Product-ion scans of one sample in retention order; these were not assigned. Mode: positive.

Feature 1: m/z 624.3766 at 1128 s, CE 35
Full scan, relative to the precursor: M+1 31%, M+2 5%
m/z|Relative intensity
606.3696|1000

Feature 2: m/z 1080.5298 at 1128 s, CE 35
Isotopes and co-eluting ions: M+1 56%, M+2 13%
m/z|Relative intensity
426.4724|67
444.3037|714
462.2466|102
588.4150|22
606.3430|395
624.2849|83
768.3426|82
786.4065|33
900.3682|81
918.3762|36
930.4219|282
948.3741|109
1062.4136|1000

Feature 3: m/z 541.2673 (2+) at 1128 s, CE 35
m/z|Relative intensity
491.3320|128
497.9630|47
509.6832|82
525.7803|53
583.0515|31
680.0981|39
736.6107|1000
737.3643|41

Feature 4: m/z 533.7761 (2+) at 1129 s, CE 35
m/z|Relative intensity
261.0269|245
273.1381|308
284.2224|322
308.1660|289
318.5193|353
321.3166|398
333.0818|288
336.1566|1000
347.1139|223
354.9908|300
371.1061|453
375.5674|250
402.2337|215
413.1608|242
446.1138|496
457.4939|248
460.6507|287
468.3746|416
469.7034|553
473.0441|401
485.3672|231
497.2982|308
498.1785|424
498.8453|216
503.3942|263
514.5298|270
515.2570|697
516.3828|673
522.0309|240
524.1689|237
525.1157|683
585.1057|271
637.5326|491
801.4943|304
832.3718|226
853.3127|240

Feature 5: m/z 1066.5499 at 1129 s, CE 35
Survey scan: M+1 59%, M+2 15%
m/z|Relative intensity
430.3489|36
1048.4415|1000

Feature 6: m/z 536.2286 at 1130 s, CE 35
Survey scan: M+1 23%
m/z|Relative intensity
179.0414|20
308.1171|507
518.0363|1000

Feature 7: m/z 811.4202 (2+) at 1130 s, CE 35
m/z|Relative intensity
308.1727|20
665.8228|22
666.4846|125
671.9986|20
680.2241|575
680.9523|145
722.5918|51
723.2048|102
727.7835|38
728.5677|52
736.7438|1000
737.5042|306
780.3144|20
788.3523|170
789.1599|70
793.6188|117
794.4379|33
801.8727|24
995.4224|42
1065.4998|45
1066.4451|66
1067.4181|30
1164.5774|99
1165.4824|146
1166.4426|56
1221.4148|28
1222.5361|97
1223.5284|21

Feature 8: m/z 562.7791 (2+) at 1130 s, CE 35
m/z|Relative intensity
307.2131|41
361.8261|43
400.5757|93
432.3185|49
433.3277|55
441.4579|75
458.4785|47
464.5030|47
466.6495|41
469.2964|67
474.9124|188
475.6724|227
495.9413|49
498.1127|78
499.5716|42
500.9833|41
505.4214|66
513.8951|56
525.4294|40
529.3984|50
531.4081|140
533.5431|629
534.2391|278
541.7301|65
544.2146|121
545.1127|102
547.5604|48
549.1519|1000
550.2610|84
551.3331|50
553.2661|159
553.9534|114
624.4323|52
706.9584|44
758.7838|62
799.3818|83

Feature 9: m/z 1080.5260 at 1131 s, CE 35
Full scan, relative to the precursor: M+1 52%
m/z|Relative intensity
426.4075|76
444.4517|583
462.3625|71
606.4006|316
624.3484|140
768.4797|78
786.2175|20
900.3958|61
918.5015|57
930.4779|156
948.3531|96
1062.4004|1000

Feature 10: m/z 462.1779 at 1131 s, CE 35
m/z|Relative intensity
147.1259|35
300.1795|310
308.1212|42
444.2355|1000

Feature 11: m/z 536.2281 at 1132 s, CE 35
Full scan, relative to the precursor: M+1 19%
m/z|Relative intensity
308.1185|440
518.0421|1000

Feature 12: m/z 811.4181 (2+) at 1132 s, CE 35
m/z|Relative intensity
308.2224|32
665.7663|21
666.4979|94
680.2410|453
680.9514|112
722.8773|105
723.7344|28
727.9737|78
736.8107|1000
737.5157|216
788.4722|207
793.4251|27
794.0347|63
802.0780|40
995.4455|31
1065.6483|40
1066.4666|65
1164.5542|65
1165.5483|156
1166.5496|51
1221.4714|25
1222.4570|76

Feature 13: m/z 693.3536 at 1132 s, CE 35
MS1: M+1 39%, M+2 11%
m/z|Relative intensity
221.2748|83
222.1894|431
293.2400|1000
310.3229|37
383.1496|25
384.3090|45
401.2142|71
402.2021|73
455.2406|380
458.3174|24
472.3006|377
473.3477|65
511.3884|27
512.2413|24
513.4493|128
529.2459|44
531.2812|916
622.3015|196
623.3994|32
675.4236|193
676.3784|335

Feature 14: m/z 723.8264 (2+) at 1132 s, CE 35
m/z|Relative intensity
222.0119|216
277.0902|321
325.3792|502
365.3622|229
369.2258|174
430.3887|227
478.2692|281
511.1463|334
522.1303|602
530.0846|169
559.0399|543
561.3637|381
576.2415|363
578.5123|219
606.1367|349
610.3218|216
636.2672|186
642.4166|297
643.2970|316
650.3342|175
654.6710|799
662.5872|595
668.0504|163
674.3528|244
691.1530|237
694.8126|277
705.2541|1000
706.2262|601
772.5837|546
878.4352|182
890.2524|374
953.6321|318
955.9244|239
968.0434|274
1066.5499|163
1186.5112|386

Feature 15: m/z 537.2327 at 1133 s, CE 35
m/z|Relative intensity
308.1182|167
309.1376|138
518.4724|115
519.0798|1000

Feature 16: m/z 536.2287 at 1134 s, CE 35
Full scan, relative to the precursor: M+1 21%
m/z|Relative intensity
308.0789|264
517.9857|1000

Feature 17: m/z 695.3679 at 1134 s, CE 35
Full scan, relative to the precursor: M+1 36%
m/z|Relative intensity
221.2673|66
222.1379|763
236.1345|54
293.2126|1000
456.3286|26
457.2321|252
474.2987|391
513.2925|158
531.3235|438
532.3425|29
677.3735|147
678.3816|404

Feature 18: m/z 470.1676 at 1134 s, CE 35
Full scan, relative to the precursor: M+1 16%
m/z|Relative intensity
144.1369|195
270.0696|160
288.0997|696
306.0376|1000
451.5296|25
452.2144|195

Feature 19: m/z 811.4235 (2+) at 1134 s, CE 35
m/z|Relative intensity
308.2984|34
439.0299|27
456.3312|31
666.2118|142
667.0078|70
671.6716|32
680.2068|588
681.0188|185
722.7787|157
723.3871|48
728.2158|46
736.7541|1000
737.4689|382
788.4856|285
789.4000|27
793.6429|132
802.0640|58
994.4743|30
995.4136|50
1065.4576|35
1066.5544|74
1067.5811|40
1164.6805|66
1165.5779|193
1166.5284|47
1221.5709|39
1222.6016|105
1223.6248|27

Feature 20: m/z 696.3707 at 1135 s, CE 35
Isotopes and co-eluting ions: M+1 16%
m/z|Relative intensity
222.1323|853
223.2394|350
236.1799|52
293.1970|1000
294.2029|678
295.1638|21
457.1888|152
458.2983|300
474.2917|252
475.3835|513
513.2838|81
514.4048|178
531.4195|264
532.4066|582
678.3031|288
679.3018|596
680.4186|21

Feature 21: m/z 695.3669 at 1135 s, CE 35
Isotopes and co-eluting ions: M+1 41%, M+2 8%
m/z|Relative intensity
221.2023|43
222.1591|658
236.2081|43
293.2844|1000
294.3539|20
457.3784|261
474.2217|422
513.3102|97
531.3235|432
532.3946|21
677.4024|161
678.3900|382
679.2896|22

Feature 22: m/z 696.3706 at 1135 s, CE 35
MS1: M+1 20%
m/z|Relative intensity
222.1603|970
223.1836|451
236.1250|32
237.2121|22
293.2050|1000
294.1985|609
457.2296|203
458.3716|342
474.3239|407
475.3873|558
513.3034|56
514.3597|181
531.4164|261
532.3400|531
678.3682|349
679.3623|716

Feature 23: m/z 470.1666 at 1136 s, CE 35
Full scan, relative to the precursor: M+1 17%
m/z|Relative intensity
144.0192|133
270.1460|188
288.1025|599
306.0525|1000
452.0926|132

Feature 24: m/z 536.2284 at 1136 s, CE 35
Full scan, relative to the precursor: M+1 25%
m/z|Relative intensity
308.1259|209
517.9888|1000

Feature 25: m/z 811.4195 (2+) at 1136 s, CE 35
m/z|Relative intensity
308.1459|24
666.2892|137
667.0744|46
680.2865|483
681.0124|89
722.9949|160
728.0431|67
736.4771|181
737.1723|1000
788.5975|194
793.6276|88
794.6481|33
995.3375|29
1065.4127|42
1066.4600|67
1067.5641|25
1164.4844|48
1165.5255|155
1166.4131|56
1221.5249|38
1222.5543|80

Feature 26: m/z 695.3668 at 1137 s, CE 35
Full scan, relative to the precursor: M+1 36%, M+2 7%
m/z|Relative intensity
222.1630|636
236.1723|58
293.2228|1000
294.0869|20
457.2720|294
474.3197|447
513.3197|155
531.3123|468
677.5415|162
678.4576|379

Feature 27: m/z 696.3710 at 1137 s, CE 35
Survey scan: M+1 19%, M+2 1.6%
m/z|Relative intensity
221.2406|100
222.1170|835
223.0935|399
236.0942|61
237.1953|39
275.2515|24
293.1523|1000
294.2616|720
457.2295|145
458.3432|305
474.3117|295
475.3424|503
513.3431|63
514.2505|162
515.5344|22
531.3286|201
532.3499|488
677.4880|21
678.3851|287
679.3287|621
680.1977|26

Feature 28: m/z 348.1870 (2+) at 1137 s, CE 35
m/z|Relative intensity
123.1190|445
124.0950|26
165.0838|160
222.1916|117
257.5459|289
258.2924|23
266.3168|1000
310.3194|22
330.3173|31
474.3249|72
531.3170|977
532.3808|186

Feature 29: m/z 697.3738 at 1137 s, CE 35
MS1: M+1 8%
m/z|Relative intensity
221.1477|81
222.1570|920
223.1366|595
224.1232|256
236.1903|61
237.1584|60
293.2285|1000
294.2220|901
295.2893|493
296.2643|26
387.2003|21
457.2985|95
458.3134|324
459.4064|327
474.2827|262
475.2963|368
476.2899|556
513.4512|33
514.5034|168
515.5331|241
531.4291|152
532.3663|403
533.4113|579
679.3657|457
680.3657|896
681.3030|24

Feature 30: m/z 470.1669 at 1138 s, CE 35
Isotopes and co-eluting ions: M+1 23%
m/z|Relative intensity
144.1019|137
270.0455|163
272.1837|25
288.0201|768
290.1514|52
306.0835|1000
415.8220|38
434.2509|25
452.1233|214

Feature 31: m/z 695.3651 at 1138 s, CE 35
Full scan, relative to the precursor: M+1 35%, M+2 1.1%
m/z|Relative intensity
222.1359|640
236.0986|27
293.2305|1000
294.2523|25
310.1951|29
457.2402|272
474.2696|492
513.2828|170
531.2820|379
677.4864|170
678.4171|470

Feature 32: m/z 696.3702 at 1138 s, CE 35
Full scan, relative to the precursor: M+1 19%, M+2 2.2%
m/z|Relative intensity
222.0439|893
223.1814|392
236.2383|48
237.1344|35
293.2147|1000
294.2444|593
457.2077|207
458.2565|344
474.3325|274
475.3474|465
513.3312|96
514.2903|121
531.3340|243
532.2717|486
678.4800|292
679.4540|476
680.5801|34

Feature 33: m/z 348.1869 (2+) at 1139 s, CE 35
m/z|Relative intensity
123.1114|466
124.0484|22
165.0669|150
222.1381|94
257.6202|287
266.2986|974
310.1522|27
474.3043|94
531.3190|1000
532.3813|199

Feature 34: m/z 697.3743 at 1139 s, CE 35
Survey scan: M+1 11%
m/z|Relative intensity
221.2323|110
222.1433|840
223.1075|549
224.1928|193
236.2651|54
237.2240|39
238.1490|30
293.2410|800
294.2703|1000
295.2758|477
311.2272|29
457.2962|121
458.2817|206
459.1801|306
474.2867|165
475.2680|388
476.2604|422
513.2025|23
514.3347|107
515.4302|173
531.4263|82
532.2912|366
533.2943|646
679.3650|415
680.3470|811

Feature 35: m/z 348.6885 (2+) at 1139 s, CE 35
m/z|Relative intensity
123.0303|532
124.1883|30
165.1133|195
222.1882|128
257.6883|307
266.3088|1000
340.0441|31
474.3227|87
475.3895|27
531.2966|921
532.3125|283
533.4375|34

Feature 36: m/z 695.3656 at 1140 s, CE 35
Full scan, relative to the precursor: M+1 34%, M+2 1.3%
m/z|Relative intensity
222.1345|678
236.1329|54
293.2164|1000
294.2028|24
457.2078|302
474.2333|399
475.3533|21
513.3929|125
531.3390|451
677.3736|145
678.3334|399
679.4577|20

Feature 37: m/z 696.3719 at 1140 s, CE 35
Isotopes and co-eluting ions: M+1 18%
m/z|Relative intensity
221.2677|111
222.1676|792
223.2441|351
236.2124|47
293.1678|1000
294.2572|762
457.3856|135
458.3707|292
474.3560|319
475.2597|492
513.4125|74
514.4198|171
531.5549|329
532.3239|523
533.2557|37
678.4162|307
679.3692|681

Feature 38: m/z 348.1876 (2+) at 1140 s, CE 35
m/z|Relative intensity
123.0718|500
165.0906|163
222.2511|111
257.5802|245
258.2649|53
266.2405|1000
310.2729|26
474.3156|82
531.3582|961
532.3951|221

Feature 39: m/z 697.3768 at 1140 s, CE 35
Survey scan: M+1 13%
m/z|Relative intensity
222.0237|1000
223.1258|609
224.2348|289
236.2475|44
238.2738|28
293.1858|856
294.1683|961
295.2814|449
457.3279|120
458.2570|233
459.3705|337
474.3489|188
475.3351|390
476.3297|478
513.6553|26
514.5457|114
515.4858|160
531.4134|108
532.3452|304
533.3845|642
679.3723|438
680.3810|952
681.5923|24

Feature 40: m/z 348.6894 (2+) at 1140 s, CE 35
m/z|Relative intensity
123.0473|519
124.1290|31
165.0483|167
222.0764|88
257.5619|243
258.2850|66
266.2955|1000
267.1953|23
340.4133|25
474.3070|70
531.2983|958
532.2836|273
533.2841|24

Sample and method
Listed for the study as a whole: Solanum lycopersicum, Solanum peruvianum, Solanum pennellii, Solanum galapagense
Mass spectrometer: LTQ-FT (Thermo Fisher Scientific)
Sample: cultivar: LA3858; organism: Solanum peruvianum; tissue: fruit
Study: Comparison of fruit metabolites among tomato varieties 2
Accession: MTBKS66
